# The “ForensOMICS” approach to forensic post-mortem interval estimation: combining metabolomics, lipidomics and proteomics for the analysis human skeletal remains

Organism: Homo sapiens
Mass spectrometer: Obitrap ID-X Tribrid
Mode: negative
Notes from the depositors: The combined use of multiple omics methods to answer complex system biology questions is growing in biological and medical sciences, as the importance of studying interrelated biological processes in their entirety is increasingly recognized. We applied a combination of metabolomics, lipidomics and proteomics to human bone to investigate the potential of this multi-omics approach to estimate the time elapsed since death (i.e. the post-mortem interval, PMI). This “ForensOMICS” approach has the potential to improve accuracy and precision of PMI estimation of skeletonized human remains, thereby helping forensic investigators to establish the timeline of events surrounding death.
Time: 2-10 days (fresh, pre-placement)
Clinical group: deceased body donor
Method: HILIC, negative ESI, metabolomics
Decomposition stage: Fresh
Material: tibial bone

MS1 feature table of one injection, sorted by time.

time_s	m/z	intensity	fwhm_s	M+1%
406	1035.727	6.9e4	9	81
406	573.473	5.6e4	5	-
406	598.503	5.4e4	5	-
406	996.766	4.6e4	8	-
406	684.338	4.2e4	34	-
406	1044.701	4.0e4	5	-
406	904.657	3.9e4	14	-
407	847.627	2.4e5	15	64
407	828.573	2.3e5	15	-
407	762.583	1.1e5	6	-
407	906.631	4.8e4	25	-
407	1048.774	4.3e4	5	-
407	846.612	4.0e4	3	-
407	1017.677	4.1e4	7	-
408	1061.744	8.3e4	14	80
408	903.654	5.8e4	24	-
408	507.476	4.0e4	6	-
409	995.763	1.7e5	12	-
409	885.553	1.6e5	6	49
409	879.654	1.5e5	22	-
409	877.639	1.3e5	18	62
409	915.690	1.1e5	21	-
409	771.575	9.8e4	12	42
409	739.549	9.0e4	5	50
409	812.548	9.0e4	6	63
409	667.513	8.6e4	6	40
409	885.605	8.4e4	5	72
409	805.546	6.2e4	5	-
409	1075.722	6.1e4	7	-
409	869.640	5.0e4	9	-
409	734.532	4.9e4	5	64
409	848.590	4.7e4	23	-
409	890.638	4.5e4	11	-
409	879.536	9.5e4	6	52
409	463.326	5.3e4	81	-
409	953.540	5.1e4	6	59
409	947.523	4.9e4	5	-
410	777.548	7.3e4	6	49
410	941.592	6.9e4	7	63
410	517.298	4.9e4	5	-
410	689.553	1.3e5	5	40
411	748.567	1.7e5	2	-
411	905.668	1.1e5	17	62
411	799.532	6.2e4	6	73
411	935.574	4.8e4	3	-
411	1016.736	4.4e4	4	-
411	741.549	3.9e4	6	-
411	674.501	4.9e4	4	-
411	1048.729	4.5e4	10	-
411	1063.760	4.3e4	15	-
412	851.563	2.0e5	5	-
412	593.440	1.6e5	5	-
412	619.503	1.5e5	5	37
412	863.562	7.5e4	6	43
412	911.620	6.1e4	4	-
412	534.485	6.1e4	4	-
412	774.484	5.9e4	42	-
413	795.593	7.0e4	7	-
413	758.563	5.3e4	15	-
413	932.644	4.3e4	6	-
413	985.694	2.3e5	28	-
413	903.614	1.3e5	6	66
413	944.686	7.2e4	17	-
413	915.651	6.1e4	15	-
413	1059.729	5.8e4	32	-
413	586.325	4.3e4	2	-
413	967.606	4.3e4	6	-
413	491.315	4.2e4	7	-
414	899.622	1.7e5	6	54
414	853.635	1.3e5	19	41
414	594.443	8.0e4	4	-
414	949.733	7.5e4	7	-
414	867.615	7.5e4	32	-
414	827.564	7.2e4	4	-
414	1033.709	6.8e4	23	75
414	877.665	6.2e4	12	-
414	1012.707	6.1e4	10	-
414	380.271	5.8e4	45	-
414	930.631	4.7e4	8	-
414	737.555	4.5e4	4	-
414	727.387	4.2e4	34	-
414	984.682	4.1e4	5	-
414	1040.718	4.1e4	14	-
414	1079.701	3.9e4	13	-
414	764.541	1.3e5	6	57
414	563.429	5.4e4	5	-
414	370.158	4.8e4	102	-
414	827.615	4.5e4	12	-
415	986.698	1.6e5	27	-
415	1091.719	4.8e4	8	-
415	1060.732	4.4e4	16	-
415	639.445	3.9e4	3	-
416	852.625	1.5e5	39	-
416	757.559	1.0e5	14	-
416	1015.219	7.8e4	5	85
416	950.737	4.3e4	8	-
416	706.597	4.0e4	10	-
416	733.438	4.0e4	47	-
416	890.670	1.2e5	5	-
417	1042.238	7.3e4	5	85
